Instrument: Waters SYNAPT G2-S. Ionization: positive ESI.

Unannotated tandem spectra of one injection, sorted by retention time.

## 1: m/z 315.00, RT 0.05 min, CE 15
mz,intensity
111.087,55
134.976,88
182.171,77
189.007,75
209.912,62
235.837,73
237.797,74
261.285,55
272.867,100
283.337,67

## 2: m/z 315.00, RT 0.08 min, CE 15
mz,intensity
80.948,88
109.008,100
125.003,88
126.088,88
140.093,88
145.878,90
169.929,87
200.858,91
236.967,88
246.275,100

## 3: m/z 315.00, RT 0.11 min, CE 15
mz,intensity
87.924,86
106.943,87
120.158,83
123.166,94
139.947,86
185.868,86
202.856,92
232.866,100
269.834,86
277.796,86

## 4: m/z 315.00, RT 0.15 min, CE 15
mz,intensity
55.952,78
67.956,94
134.945,78
145.046,62
163.054,70
184.101,60
191.879,84
193.940,84
202.231,81
309.913,100

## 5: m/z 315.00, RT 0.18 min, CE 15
mz,intensity
85.932,94
101.068,97
127.127,91
158.974,73
227.920,94
246.826,70
257.722,88
268.967,100
286.358,97
296.327,91

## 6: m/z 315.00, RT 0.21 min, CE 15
mz,intensity
95.928,86
109.070,80
113.026,100
182.056,89
207.872,77
232.866,74
235.012,71
258.299,71
274.725,86
304.863,71

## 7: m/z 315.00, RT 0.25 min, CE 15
mz,intensity
111.111,66
123.121,66
172.952,74
174.975,80
175.144,71
197.081,74
236.965,74
246.213,79
250.877,100
273.890,77

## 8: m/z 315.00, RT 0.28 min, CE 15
mz,intensity
59.896,100
64.094,68
65.012,70
77.915,61
164.884,97
170.150,65
200.955,84
206.966,65
265.265,97
265.769,74

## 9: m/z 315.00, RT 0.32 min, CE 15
mz,intensity
50.992,100
89.927,88
111.128,94
138.082,88
187.910,91
254.869,94
255.869,97
274.923,94
281.901,97
291.884,97

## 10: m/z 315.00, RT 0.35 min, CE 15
mz,intensity
103.909,100
105.879,74
165.978,84
171.162,94
175.873,100
200.042,74
249.861,77
255.883,94
273.816,97
273.915,77

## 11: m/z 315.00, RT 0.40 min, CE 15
mz,intensity
60.071,69
69.012,92
82.866,66
128.078,68
128.136,66
160.140,66
213.905,100
216.897,95
256.238,99
257.172,69

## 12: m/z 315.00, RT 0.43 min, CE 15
mz,intensity
57.024,97
66.960,100
70.877,92
71.891,94
83.099,94
127.941,97
152.841,94
182.105,90
208.974,94
280.848,94

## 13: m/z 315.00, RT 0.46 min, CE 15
mz,intensity
57.026,85
65.985,91
69.058,88
72.899,85
130.948,100
157.030,91
178.136,88
252.889,100
272.887,91
288.181,94

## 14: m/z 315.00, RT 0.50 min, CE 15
mz,intensity
106.091,64
134.984,74
136.932,69
185.113,69
199.005,74
210.102,100
218.869,64
223.966,63
263.888,67
302.235,67

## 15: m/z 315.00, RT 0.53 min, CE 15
mz,intensity
140.064,65
141.164,74
182.104,69
186.121,76
194.942,62
199.943,69
253.873,100
281.901,74
282.982,69
313.175,62

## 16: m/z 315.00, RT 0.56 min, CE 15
mz,intensity
94.931,45
121.131,44
124.840,37
133.105,35
164.936,44
170.096,44
183.047,33
190.111,45
234.911,100
272.329,44

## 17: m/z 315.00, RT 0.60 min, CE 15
mz,intensity
85.042,91
93.062,91
97.002,91
99.123,95
112.929,100
125.933,85
127.925,88
169.827,91
198.825,91
207.926,94

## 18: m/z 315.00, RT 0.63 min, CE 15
mz,intensity
58.910,59
68.925,74
73.887,77
136.930,59
179.184,69
194.136,77
198.887,100
199.962,56
241.997,62
291.861,59

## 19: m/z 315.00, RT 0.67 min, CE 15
mz,intensity
61.005,69
137.071,100
145.978,67
169.922,59
180.961,67
194.949,81
241.153,86
253.870,97
255.993,83
259.142,67

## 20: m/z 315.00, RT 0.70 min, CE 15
mz,intensity
64.957,88
68.019,81
91.921,72
107.877,72
182.788,72
188.094,74
206.965,85
256.866,86
269.038,74
274.867,100

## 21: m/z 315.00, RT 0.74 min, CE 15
mz,intensity
65.967,71
73.051,89
119.967,71
168.125,61
182.928,100
187.191,86
213.924,100
217.271,86
242.850,63
283.036,66

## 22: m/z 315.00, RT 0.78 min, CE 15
mz,intensity
74.090,100
76.043,97
87.087,94
110.901,91
123.096,88
172.165,94
196.943,97
267.838,94
284.931,79
285.245,78

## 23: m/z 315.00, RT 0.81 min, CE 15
mz,intensity
56.997,100
71.999,100
83.063,86
86.911,99
86.974,100
181.013,97
217.883,70
223.926,100
237.075,70
265.247,97

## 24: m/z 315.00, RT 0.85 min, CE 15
mz,intensity
74.980,91
94.116,100
109.860,91
109.947,91
122.007,94
132.040,91
132.873,91
136.955,94
199.917,97
252.918,100

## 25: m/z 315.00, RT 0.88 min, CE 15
mz,intensity
69.065,94
71.953,63
128.076,85
171.149,100
176.928,79
177.095,85
192.188,68
218.927,100
235.144,68
257.876,85

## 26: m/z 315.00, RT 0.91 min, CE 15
mz,intensity
87.071,68
145.055,75
164.894,59
173.130,55
193.858,100
209.874,55
210.045,89
250.851,55
250.880,57
252.283,73

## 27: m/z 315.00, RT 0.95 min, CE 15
mz,intensity
63.989,71
78.010,100
97.918,60
128.053,56
187.934,60
196.997,62
211.753,60
216.081,67
234.114,62
291.884,58

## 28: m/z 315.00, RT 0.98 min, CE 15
mz,intensity
55.997,68
72.899,91
76.990,91
91.976,82
201.925,64
211.988,65
219.015,73
250.887,100
265.299,98
287.688,91

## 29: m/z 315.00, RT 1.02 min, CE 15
mz,intensity
64.005,88
76.059,88
90.988,82
108.127,61
138.051,85
175.991,88
189.025,70
255.834,67
296.964,100
312.727,88

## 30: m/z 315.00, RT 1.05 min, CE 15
mz,intensity
51.976,47
61.921,44
153.067,56
180.970,41
182.963,40
182.969,52
203.983,100
242.953,42
256.922,50
298.238,41

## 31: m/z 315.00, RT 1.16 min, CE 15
mz,intensity
122.839,63
126.904,70
178.122,65
194.138,50
218.943,61
218.982,100
247.770,65
273.838,63
274.898,52
311.812,54

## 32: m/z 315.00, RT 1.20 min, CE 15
mz,intensity
70.989,62
71.057,76
73.048,74
83.898,77
109.911,67
136.827,53
136.979,77
196.867,100
252.755,70
301.340,67

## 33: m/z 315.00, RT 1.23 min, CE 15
mz,intensity
75.879,68
84.079,61
93.942,66
104.051,68
106.905,70
115.097,82
145.969,52
177.057,66
196.863,100
212.840,98

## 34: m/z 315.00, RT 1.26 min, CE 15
mz,intensity
65.033,86
70.896,86
93.011,87
119.868,90
120.138,86
124.086,100
250.758,90
274.168,95
282.934,86
291.123,86

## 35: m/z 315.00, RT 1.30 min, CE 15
mz,intensity
62.043,97
130.087,100
132.078,69
136.091,93
183.904,66
195.929,66
201.140,66
215.875,83
233.152,66
314.999,66

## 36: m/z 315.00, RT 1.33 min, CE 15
mz,intensity
121.039,67
132.077,62
134.087,77
156.868,88
187.126,73
202.036,100
205.901,58
249.860,73
254.266,73
263.888,85

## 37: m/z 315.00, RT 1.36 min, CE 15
mz,intensity
73.064,100
101.030,75
110.066,87
130.037,72
130.096,94
143.995,88
147.058,72
161.821,71
181.925,94
224.062,72

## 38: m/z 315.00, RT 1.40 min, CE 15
mz,intensity
76.873,52
111.892,40
121.119,46
132.838,46
139.050,54
185.050,45
202.120,100
249.301,40
269.794,45
280.985,45

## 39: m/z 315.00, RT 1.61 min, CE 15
mz,intensity
84.045,36
93.023,32
116.072,45
126.022,35
183.117,32
196.070,50
202.123,100
210.088,42
222.112,30
266.940,49

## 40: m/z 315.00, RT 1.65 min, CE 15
mz,intensity
103.920,67
131.001,70
173.079,100
194.043,84
209.049,72
210.083,60
233.875,60
255.136,81
258.938,88
273.141,63

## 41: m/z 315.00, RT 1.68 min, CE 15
mz,intensity
70.064,76
78.083,80
91.050,78
140.046,98
180.943,71
191.914,76
201.041,66
212.039,100
255.105,63
264.073,63

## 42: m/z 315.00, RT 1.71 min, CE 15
mz,intensity
69.946,64
70.950,62
123.055,64
129.065,75
141.944,100
165.043,60
176.980,70
182.078,62
203.996,68
257.170,60

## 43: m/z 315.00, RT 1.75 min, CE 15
mz,intensity
67.928,54
84.044,75
85.073,54
116.073,73
136.064,100
140.046,64
150.061,62
151.036,54
157.034,59
165.064,62

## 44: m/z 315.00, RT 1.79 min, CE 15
mz,intensity
126.166,57
133.036,54
137.059,100
140.070,55
144.022,59
150.068,91
178.090,80
180.975,55
198.169,57
210.087,79

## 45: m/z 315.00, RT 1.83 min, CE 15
mz,intensity
61.974,20
98.035,91
136.934,37
150.066,61
158.057,43
158.082,20
164.080,25
177.980,20
210.086,100
217.132,40

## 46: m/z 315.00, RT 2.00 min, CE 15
mz,intensity
99.001,76
102.072,84
106.044,82
110.972,79
133.041,100
194.923,92
198.994,84
215.003,92
255.098,87
282.839,76

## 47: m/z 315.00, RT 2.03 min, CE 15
mz,intensity
62.940,58
66.059,64
126.038,86
137.080,100
143.003,80
160.928,60
166.933,64
171.000,94
190.066,58
285.081,72

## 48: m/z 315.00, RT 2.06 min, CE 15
mz,intensity
107.051,70
122.072,100
134.996,62
146.998,78
172.017,60
172.098,62
174.992,88
238.067,76
251.100,64
269.154,74

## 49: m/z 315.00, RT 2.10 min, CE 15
mz,intensity
57.918,67
65.025,69
115.030,69
127.109,60
133.153,64
134.052,100
200.047,62
207.009,96
255.092,76
284.332,78

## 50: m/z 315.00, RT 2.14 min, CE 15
mz,intensity
69.032,51
94.998,66
131.022,51
144.047,64
149.031,81
207.059,83
210.065,90
225.028,100
235.007,65
251.140,100

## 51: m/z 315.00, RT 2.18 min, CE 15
mz,intensity
64.020,45
77.939,45
174.962,59
177.111,48
187.805,47
210.982,48
220.086,67
251.095,100
251.151,79
256.870,52

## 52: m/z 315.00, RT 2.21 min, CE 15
mz,intensity
90.963,78
122.072,85
124.951,76
127.899,80
128.960,73
147.016,80
180.862,100
190.127,73
249.134,95
264.013,85

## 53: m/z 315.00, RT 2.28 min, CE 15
mz,intensity
70.887,47
89.944,45
106.917,50
122.074,82
135.049,48
178.971,100
225.002,53
251.147,52
271.147,64
283.904,47

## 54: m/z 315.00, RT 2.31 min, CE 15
mz,intensity
119.919,63
126.056,100
126.930,59
129.054,57
147.034,59
151.902,59
153.805,80
171.844,59
254.084,76
278.940,71

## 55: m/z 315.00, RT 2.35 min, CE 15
mz,intensity
87.097,95
93.951,79
132.139,79
135.930,79
146.972,100
155.113,100
169.101,82
169.993,94
182.807,79
235.062,90

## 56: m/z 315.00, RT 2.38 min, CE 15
mz,intensity
80.935,60
83.974,69
95.950,71
116.035,71
135.079,60
140.920,77
181.070,79
194.046,100
233.991,60
255.098,79

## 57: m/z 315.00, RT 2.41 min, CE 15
mz,intensity
95.095,48
137.872,49
153.067,63
162.053,48
170.971,52
188.929,48
188.986,100
206.989,50
270.840,48
292.268,49

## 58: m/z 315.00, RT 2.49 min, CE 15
mz,intensity
78.035,44
115.041,33
123.054,100
136.924,33
190.950,25
210.123,30
225.908,24
255.093,37
256.080,24
297.106,30

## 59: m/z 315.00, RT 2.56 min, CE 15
mz,intensity
97.030,46
120.957,39
124.036,55
175.117,44
198.885,50
216.896,67
234.906,100
239.100,57
252.921,100
272.177,58

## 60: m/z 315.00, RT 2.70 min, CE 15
mz,intensity
70.067,33
175.118,40
200.919,36
217.066,40
218.930,41
224.976,41
239.102,100
255.140,30
256.873,37
310.890,41

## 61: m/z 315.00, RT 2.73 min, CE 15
mz,intensity
116.071,70
143.930,45
165.115,45
170.912,54
188.925,43
198.889,87
216.891,55
234.905,100
268.892,43
273.896,75

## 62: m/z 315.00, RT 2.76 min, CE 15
mz,intensity
84.026,70
100.939,56
134.067,64
154.940,60
164.078,100
173.962,56
186.784,55
216.895,64
234.906,60
299.732,73

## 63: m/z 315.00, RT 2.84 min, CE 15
mz,intensity
70.912,55
97.950,52
103.869,55
208.138,50
216.894,86
232.868,48
250.881,100
252.914,48
253.250,48
270.985,58

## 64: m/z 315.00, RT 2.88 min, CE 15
mz,intensity
69.910,56
126.148,54
182.907,54
184.170,60
214.845,53
216.894,77
223.075,67
232.868,58
234.907,100
288.800,53

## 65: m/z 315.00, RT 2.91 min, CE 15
mz,intensity
57.049,67
107.055,62
122.058,85
124.946,62
185.105,100
197.253,66
216.893,77
228.904,87
234.907,81
261.129,70

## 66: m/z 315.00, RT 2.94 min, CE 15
mz,intensity
70.065,43
70.893,48
78.932,48
97.029,100
135.834,46
180.880,51
246.183,46
250.884,59
254.951,43
273.900,51

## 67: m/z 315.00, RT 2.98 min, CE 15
mz,intensity
62.018,54
110.068,50
125.071,71
137.071,45
152.070,84
186.986,55
236.941,84
246.926,100
260.808,48
278.886,52

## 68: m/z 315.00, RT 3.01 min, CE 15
mz,intensity
88.028,81
93.123,88
96.120,75
152.073,100
152.083,75
154.837,100
172.944,81
175.815,91
250.880,81
288.887,91

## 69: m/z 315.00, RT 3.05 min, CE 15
mz,intensity
66.077,69
154.935,69
167.087,81
171.215,79
209.895,76
222.082,98
238.104,69
240.113,76
282.946,71
296.867,100

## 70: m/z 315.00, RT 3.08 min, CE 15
mz,intensity
55.985,32
67.085,39
122.951,38
126.021,38
136.930,34
138.960,44
161.046,58
216.894,100
218.929,97
251.097,39

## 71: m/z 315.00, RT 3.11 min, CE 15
mz,intensity
83.902,100
89.024,85
106.028,76
134.920,71
154.086,66
174.008,66
218.931,93
271.129,61
288.886,73
300.926,56

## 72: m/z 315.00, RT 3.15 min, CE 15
mz,intensity
56.964,65
62.969,49
107.984,53
119.069,61
128.146,58
134.027,53
161.068,46
178.970,58
182.911,100
240.989,46

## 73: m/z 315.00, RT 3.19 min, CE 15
mz,intensity
56.024,81
90.956,84
138.850,84
158.046,100
173.032,79
178.782,81
250.884,92
255.175,95
261.062,89
297.175,81

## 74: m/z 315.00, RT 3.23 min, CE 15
mz,intensity
57.087,71
72.972,67
75.878,69
161.012,67
199.030,98
217.041,100
218.933,53
235.044,83
252.920,53
291.992,53

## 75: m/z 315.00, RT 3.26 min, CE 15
mz,intensity
56.964,6
98.976,5
112.991,8
134.997,5
143.005,8
161.013,6
179.022,7
199.028,9
217.039,100
235.050,41

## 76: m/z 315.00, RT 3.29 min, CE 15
mz,intensity
56.965,5
98.972,5
98.977,8
161.012,13
199.025,9
199.031,7
205.033,5
217.038,100
235.042,13
235.048,50

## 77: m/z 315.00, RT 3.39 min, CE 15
mz,intensity
60.026,46
68.044,49
108.082,71
198.992,59
217.032,49
217.042,98
235.046,100
235.929,54
250.883,51
269.051,51

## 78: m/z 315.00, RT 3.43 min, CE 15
mz,intensity
72.090,86
106.003,83
145.060,86
174.900,97
183.190,100
187.850,91
217.042,83
232.247,86
246.964,89
289.091,89

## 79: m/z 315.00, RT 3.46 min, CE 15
mz,intensity
63.927,42
66.932,41
102.895,42
136.932,69
159.010,100
179.961,41
214.993,73
216.998,46
245.879,75
296.270,65

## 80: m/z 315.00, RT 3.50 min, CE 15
mz,intensity
67.034,65
69.987,58
94.902,58
118.044,63
120.945,81
167.881,56
195.964,56
200.920,100
274.001,63
284.751,62

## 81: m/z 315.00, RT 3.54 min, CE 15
mz,intensity
95.062,73
112.087,73
155.961,75
212.972,73
216.902,100
224.889,90
234.777,83
250.879,75
285.798,75
289.313,77

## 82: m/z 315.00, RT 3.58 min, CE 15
mz,intensity
50.055,61
82.054,66
82.064,75
91.072,52
110.060,100
130.938,64
194.874,52
196.024,64
221.159,55
225.944,52

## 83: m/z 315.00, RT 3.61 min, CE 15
mz,intensity
70.954,48
122.072,100
140.084,47
160.028,41
177.124,50
200.034,45
203.128,41
268.120,45
275.028,45
281.739,47

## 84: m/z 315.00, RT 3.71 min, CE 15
mz,intensity
60.888,73
66.926,67
68.925,67
114.128,67
122.072,100
136.953,69
148.044,78
148.114,69
188.056,100
251.076,67

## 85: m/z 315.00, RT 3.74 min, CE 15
mz,intensity
56.055,100
73.924,77
93.884,100
122.990,100
172.952,83
193.856,77
216.161,97
216.903,80
231.839,100
277.070,80

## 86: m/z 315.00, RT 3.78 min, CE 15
mz,intensity
139.923,62
165.066,44
178.980,57
192.020,100
199.074,41
212.113,52
216.897,87
225.023,48
240.074,54
268.978,52

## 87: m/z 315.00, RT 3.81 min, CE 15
mz,intensity
56.965,100
64.899,57
94.945,65
101.051,63
115.088,72
179.204,70
179.911,61
187.897,61
206.123,56
274.280,48

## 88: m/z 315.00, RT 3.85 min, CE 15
mz,intensity
90.891,62
92.001,62
111.089,60
136.056,62
154.941,100
164.069,76
187.794,60
243.133,64
252.918,68
306.096,70

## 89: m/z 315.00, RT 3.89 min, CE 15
mz,intensity
61.950,61
87.053,59
92.040,61
123.062,98
129.021,78
173.028,75
179.046,100
232.876,69
242.245,69
311.696,61

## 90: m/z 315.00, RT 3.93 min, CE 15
mz,intensity
54.938,64
63.077,66
127.964,74
158.906,68
179.043,64
185.042,72
195.776,68
218.133,100
219.137,74
248.026,66

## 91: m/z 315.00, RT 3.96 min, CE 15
mz,intensity
89.875,80
95.099,75
102.029,75
128.832,75
132.966,77
169.872,85
212.070,70
232.869,80
260.722,75
284.979,100

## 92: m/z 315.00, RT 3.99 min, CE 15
mz,intensity
84.081,55
130.895,14
180.090,29
183.069,31
219.104,37
227.131,100
227.138,32
227.149,16
245.155,36
277.320,14

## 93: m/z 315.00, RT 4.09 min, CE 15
mz,intensity
84.081,58
112.044,53
122.125,39
139.088,100
147.191,41
150.066,50
227.135,98
270.931,65
280.961,40
291.907,63

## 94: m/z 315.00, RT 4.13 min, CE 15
mz,intensity
62.041,92
63.088,86
71.060,83
122.061,81
138.094,81
145.918,100
146.052,81
191.119,97
255.135,83
296.320,83

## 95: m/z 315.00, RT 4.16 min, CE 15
mz,intensity
72.049,84
87.064,79
92.036,81
141.919,100
163.812,81
168.047,97
178.071,84
216.897,84
254.139,89
283.832,79

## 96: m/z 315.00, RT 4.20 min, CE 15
mz,intensity
102.947,52
111.129,53
123.065,68
126.958,52
143.048,100
149.817,53
172.998,63
194.910,55
206.167,53
210.042,74

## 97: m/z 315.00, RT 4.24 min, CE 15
mz,intensity
55.014,57
61.972,57
84.083,61
116.072,88
121.120,69
128.856,57
167.040,100
175.888,59
176.785,47
211.905,49

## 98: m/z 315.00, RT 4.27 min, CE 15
mz,intensity
53.990,69
67.971,69
75.974,67
141.833,64
175.872,84
178.858,64
188.113,98
225.985,58
253.239,100
283.044,58

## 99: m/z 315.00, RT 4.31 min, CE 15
mz,intensity
80.048,51
93.859,46
94.092,48
101.879,59
113.944,45
121.135,78
127.037,45
175.006,100
227.005,64
278.969,49

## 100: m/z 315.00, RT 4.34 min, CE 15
mz,intensity
87.868,79
91.081,74
152.907,83
178.785,69
179.023,100
183.984,76
202.998,83
216.089,71
239.005,71
253.188,69
